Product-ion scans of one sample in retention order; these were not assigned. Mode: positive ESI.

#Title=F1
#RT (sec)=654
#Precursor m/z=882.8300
882.8244, 100.0
608.5602, 25.1
609.5651, 20.0
579.5271, 16.1
552.5045, 12.6
581.5338, 12.5
577.5176, 12.2
553.5070, 12.1
580.5311, 11.1
607.5543, 9.8
605.5475, 9.0
582.5379, 5.9
551.5046, 5.1
578.5176, 4.2
583.5443, 2.1
599.5106, 1.4
267.2637, 1.1
606.5320, 1.0
762.5887, 0.9
313.2764, 0.8
//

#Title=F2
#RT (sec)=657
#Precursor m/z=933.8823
634.5788, 100.0
604.5335, 79.0
603.5332, 47.0
633.5778, 45.1
632.5621, 21.2
631.5644, 17.7
636.5952, 15.5
916.8256, 7.3
635.5860, 7.1
607.5645, 6.3
930.8763, 4.3
629.5545, 4.0
//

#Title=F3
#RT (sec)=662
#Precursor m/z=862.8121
862.8083, 100.0
563.5349, 98.6
589.5480, 97.7
565.5499, 46.4
845.7812, 23.1
577.5055, 15.1
603.5370, 11.2
575.5031, 9.7
561.5151, 7.9
589.5120, 7.6
761.5770, 4.2
591.5822, 3.9
575.5305, 3.6
617.5649, 3.3
//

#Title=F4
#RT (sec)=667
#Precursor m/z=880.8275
880.8237, 100.0
579.5283, 58.7
607.5610, 46.9
551.4965, 12.6
635.5924, 3.9
523.4647, 3.8
581.5438, 2.3
580.5305, 2.2
663.6166, 1.9
//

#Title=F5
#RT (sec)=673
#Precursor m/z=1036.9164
1036.9144, 100.0
577.5164, 16.1
1019.8684, 5.5
763.6499, 5.0
715.6376, 3.8
830.7026, 3.5
653.5469, 3.1
1003.8221, 2.3
737.6368, 2.2
831.7233, 2.1
690.6386, 1.9
265.2528, 1.6
741.6765, 1.6
687.6281, 1.5
605.5208, 1.4
1003.7853, 1.4
949.9172, 1.3
831.7091, 1.2
737.6175, 1.2
713.6331, 1.2
688.6222, 1.1
681.5750, 1.1
1019.9265, 1.0
976.7090, 0.9
217.1943, 0.8
149.1325, 0.5
327.2319, 0.5
//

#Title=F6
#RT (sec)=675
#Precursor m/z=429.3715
165.0938, 100.0
191.1116, 61.1
383.3314, 45.3
102.1260, 31.9
383.3186, 24.7
88.1185, 17.8
177.0873, 16.8
149.0920, 15.4
235.2584, 9.7
//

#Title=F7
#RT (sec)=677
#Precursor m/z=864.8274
591.5688, 100.0
565.5538, 91.5
864.8281, 63.2
577.5172, 26.3
847.8022, 22.6
563.5403, 19.8
593.5784, 9.8
619.6040, 9.5
579.5709, 6.3
563.5132, 4.6
549.4963, 4.2
//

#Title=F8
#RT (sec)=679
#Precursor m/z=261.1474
98.9755, 100.0
141.0037, 38.0
160.0016, 25.3
158.9959, 20.2
99.9859, 11.2
160.0311, 9.1
99.9730, 7.2
180.9717, 6.5
71.9561, 6.1
159.0479, 6.1
201.0605, 3.4
//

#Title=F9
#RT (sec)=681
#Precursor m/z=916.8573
916.8575, 100.0
619.5989, 53.2
617.5793, 35.8
643.5984, 34.7
645.6146, 18.8
899.8510, 10.1
671.6176, 5.9
369.3510, 4.5
899.8200, 4.5
575.4994, 4.0
601.5201, 3.7
573.4850, 3.7
629.5420, 3.4
621.6076, 2.8
752.5754, 2.5
603.5401, 2.5
615.5666, 2.1
601.4979, 1.9
851.5314, 1.8
821.4695, 1.8
//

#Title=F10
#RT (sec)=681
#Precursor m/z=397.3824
149.0215, 100.0
135.1179, 63.5
257.2278, 58.4
175.1525, 48.2
150.0257, 44.6
250.0795, 43.2
71.0902, 30.7
160.9876, 23.1
149.1342, 22.2
123.1144, 20.2
//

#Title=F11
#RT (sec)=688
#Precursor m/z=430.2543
430.2537, 100.0
165.0926, 23.2
88.1132, 14.3
164.1150, 10.9
71.0885, 1.2
//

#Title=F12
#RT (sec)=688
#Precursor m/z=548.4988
475.4152, 100.0
419.3495, 85.0
548.4939, 53.5
149.0585, 49.4
531.4023, 42.1
167.0692, 35.4
468.3906, 28.7
531.4705, 20.1
451.3540, 17.6
107.0496, 16.1
489.2481, 16.1
102.1271, 14.9
488.1681, 12.8
451.3618, 9.3
163.1079, 8.7
345.2104, 7.7
133.0889, 6.7
335.1137, 6.1
513.3832, 5.6
283.1684, 5.6
88.1144, 4.5
177.1123, 4.4
//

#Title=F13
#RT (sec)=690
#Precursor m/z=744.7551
603.5237, 100.0
727.7258, 93.6
184.0759, 55.5
447.4928, 35.6
726.5790, 30.3
629.5433, 28.2
727.7808, 22.7
184.0634, 17.1
709.5119, 15.0
464.5245, 6.1
279.2481, 4.7
125.1334, 3.1
//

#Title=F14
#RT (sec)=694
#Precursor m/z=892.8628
619.5968, 100.0
892.8568, 86.3
593.5801, 70.8
857.7003, 20.3
875.8372, 16.8
591.5668, 16.1
647.6277, 15.4
621.6138, 14.7
827.6555, 14.3
845.6650, 13.8
577.5147, 12.5
875.7150, 7.5
605.5470, 6.0
549.4832, 5.9
369.3518, 4.8
575.3705, 4.0
//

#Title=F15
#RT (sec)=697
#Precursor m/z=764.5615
764.5625, 100.0
579.5310, 29.1
102.1279, 15.5
702.3171, 4.3
623.5054, 3.5
184.0721, 2.7
699.3450, 1.8
316.7477, 1.6
60.0854, 1.3
//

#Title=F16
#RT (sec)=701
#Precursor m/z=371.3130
268.9772, 100.0
371.3177, 31.5
354.2109, 19.6
166.9522, 18.3
129.0546, 16.9
266.9765, 15.8
88.1121, 12.6
59.0635, 12.0
241.1782, 11.6
268.2587, 11.0
267.0053, 9.7
102.1293, 7.5
101.0612, 6.7
311.1186, 6.6
354.3703, 5.6
325.9928, 5.4
310.9551, 5.2
//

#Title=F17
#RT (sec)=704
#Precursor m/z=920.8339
623.5727, 100.0
920.8340, 93.7
647.6267, 51.1
369.3490, 29.4
623.5477, 18.4
647.5654, 9.7
619.6001, 8.3
621.6151, 7.9
473.4315, 7.7
860.6086, 7.6
903.7925, 7.2
535.4750, 6.7
575.5097, 5.5
903.8154, 4.8
860.5719, 4.2
884.5379, 3.4
551.4937, 3.2
//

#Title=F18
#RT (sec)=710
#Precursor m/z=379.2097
214.9529, 100.0
258.9659, 73.7
337.0004, 54.8
300.8848, 38.8
256.9587, 35.9
276.9741, 33.7
172.9450, 32.2
275.0078, 30.1
318.9106, 26.6
149.0264, 20.8
282.8781, 17.9
232.9676, 16.3
154.9272, 15.9
318.9966, 15.2
319.0221, 15.2
320.9579, 11.5
319.0518, 11.4
304.8992, 11.2
274.9844, 10.6
258.9413, 10.3
320.8757, 7.6
315.0023, 7.6
118.9721, 7.0
259.9381, 6.9
113.1327, 6.8
180.9757, 5.7
172.8796, 5.6
300.9059, 3.7
//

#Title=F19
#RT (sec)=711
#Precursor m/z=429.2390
429.2383, 100.0
368.9533, 20.9
165.0936, 18.6
369.1964, 18.5
163.1147, 17.7
371.1562, 16.3
280.8983, 15.2
383.3267, 11.8
415.9207, 9.8
414.3326, 9.8
264.9475, 9.8
369.0408, 9.3
341.9280, 8.9
326.8392, 8.7
325.0632, 8.7
319.1982, 8.6
411.9474, 7.3
387.2143, 7.1
383.3526, 7.1
368.9202, 7.0
349.1831, 6.8
194.9591, 6.7
326.9910, 6.5
324.8686, 6.5
310.9512, 6.4
309.1694, 6.4
102.1256, 4.9
177.0923, 4.8
//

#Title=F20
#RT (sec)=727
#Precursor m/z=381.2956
381.2977, 100.0
102.1278, 24.1
260.9530, 23.9
321.0335, 14.2
172.9429, 10.0
280.0955, 8.4
320.9465, 7.8
278.9626, 7.2
88.1145, 7.1
320.9302, 6.5
103.1324, 5.1
260.9772, 4.1
321.0021, 2.6
321.1108, 2.6
298.9530, 2.5
320.9596, 1.9
//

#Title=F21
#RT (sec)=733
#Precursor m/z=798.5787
391.2827, 100.0
149.0225, 19.6
798.5793, 18.1
279.1591, 10.2
167.0327, 7.3
261.1436, 3.9
//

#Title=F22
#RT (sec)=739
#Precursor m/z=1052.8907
814.7136, 100.0
1052.8922, 90.2
635.4996, 31.3
579.4365, 30.7
1035.8656, 22.1
979.8027, 3.3
815.7166, 3.0
//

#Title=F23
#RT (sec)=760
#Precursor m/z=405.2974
149.0235, 100.0
345.0735, 72.2
279.1483, 56.1
370.2686, 48.5
241.0212, 35.9
323.1261, 34.0
345.0280, 31.2
300.9301, 29.1
284.9576, 28.4
302.9312, 27.4
360.9979, 21.9
285.0226, 21.3
240.9220, 19.6
232.9956, 19.2
302.9491, 18.3
344.8986, 17.6
259.0276, 16.9
164.9579, 16.2
344.9278, 15.6
323.1550, 15.1
320.9869, 15.1
295.2044, 14.4
198.9796, 13.3
242.9809, 13.1
182.9735, 12.8
180.9770, 12.7
214.9499, 12.3
370.9098, 12.1
//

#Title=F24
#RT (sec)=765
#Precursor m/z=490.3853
371.2395, 100.0
100.1140, 37.9
490.3864, 21.5
88.1138, 7.6
360.0283, 6.2
85.0705, 6.0
//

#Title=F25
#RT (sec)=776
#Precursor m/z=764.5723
764.5668, 100.0
579.5307, 26.9
102.1283, 12.8
413.2615, 0.9
184.0714, 0.9
//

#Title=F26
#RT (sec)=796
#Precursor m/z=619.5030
619.5067, 100.0
563.4399, 17.8
537.3952, 14.7
297.1485, 14.4
559.2621, 6.7
515.2053, 4.4
88.1130, 3.9
559.1341, 3.8
541.1729, 3.1
241.0858, 3.0
353.2113, 2.0
537.3646, 1.8
522.4722, 1.6
414.3469, 1.4
602.3251, 1.3
562.4335, 1.3
545.4247, 1.2
537.4382, 1.2
534.1126, 1.2
499.0131, 1.2
228.2643, 1.1
259.0457, 0.9
142.9412, 0.8
243.0964, 0.8
241.1507, 0.8
523.1531, 0.8
515.2582, 0.8
89.1151, 0.7
//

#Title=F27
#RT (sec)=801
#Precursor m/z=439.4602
88.1135, 100.0
102.1287, 39.6
214.9508, 33.3
338.0901, 20.2
439.4584, 20.2
357.1467, 18.2
319.1942, 17.2
318.9962, 16.0
149.0223, 15.1
352.1055, 10.3
342.2725, 10.2
338.1919, 7.6
357.2105, 5.2
354.2292, 5.2
352.3617, 5.2
//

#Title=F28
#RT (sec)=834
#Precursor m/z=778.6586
743.6153, 100.0
778.6530, 79.3
761.6274, 31.2
491.3351, 20.6
473.3266, 14.4
221.0469, 11.2
237.0426, 9.8
725.6065, 5.6
731.5789, 5.2
507.3293, 4.1
479.3017, 3.8
239.0570, 3.1
209.0133, 3.1
//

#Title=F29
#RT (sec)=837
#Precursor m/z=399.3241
399.3223, 100.0
338.9659, 58.4
381.3123, 22.0
256.9619, 22.0
356.9757, 13.6
173.0966, 7.0
299.1571, 5.2
339.1490, 5.0
274.9726, 4.5
278.9547, 4.1
180.9777, 3.6
199.0694, 3.6
88.1152, 3.1
339.1681, 2.5
339.0011, 2.5
279.0843, 2.3
382.2130, 2.1
336.9041, 2.0
//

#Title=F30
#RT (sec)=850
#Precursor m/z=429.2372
429.2403, 100.0
368.9354, 25.3
369.1979, 24.5
309.0439, 14.0
314.8561, 12.7
357.8775, 11.3
309.1804, 10.5
369.0108, 9.2
325.0268, 8.6
308.9138, 8.4
88.1139, 8.2
280.9583, 8.0
102.1277, 7.7
327.0559, 7.2
368.9846, 6.9
221.0132, 5.9
326.9436, 5.8
371.1606, 5.4
266.8782, 5.2
393.9191, 4.8
393.2052, 4.7
346.9818, 4.5
342.9529, 4.4
342.9816, 4.4
327.2231, 4.3
80.9501, 4.3
103.1323, 4.0
266.9001, 3.9
//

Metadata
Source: Homo sapiens
Study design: Plasma lipidomics of patients with metabolic syndrome across several clinic visits, compared with control subjects. Pooled plasma, experiment pools and lipid standards serve as quality controls.
Material: plasma
Clinical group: control
Data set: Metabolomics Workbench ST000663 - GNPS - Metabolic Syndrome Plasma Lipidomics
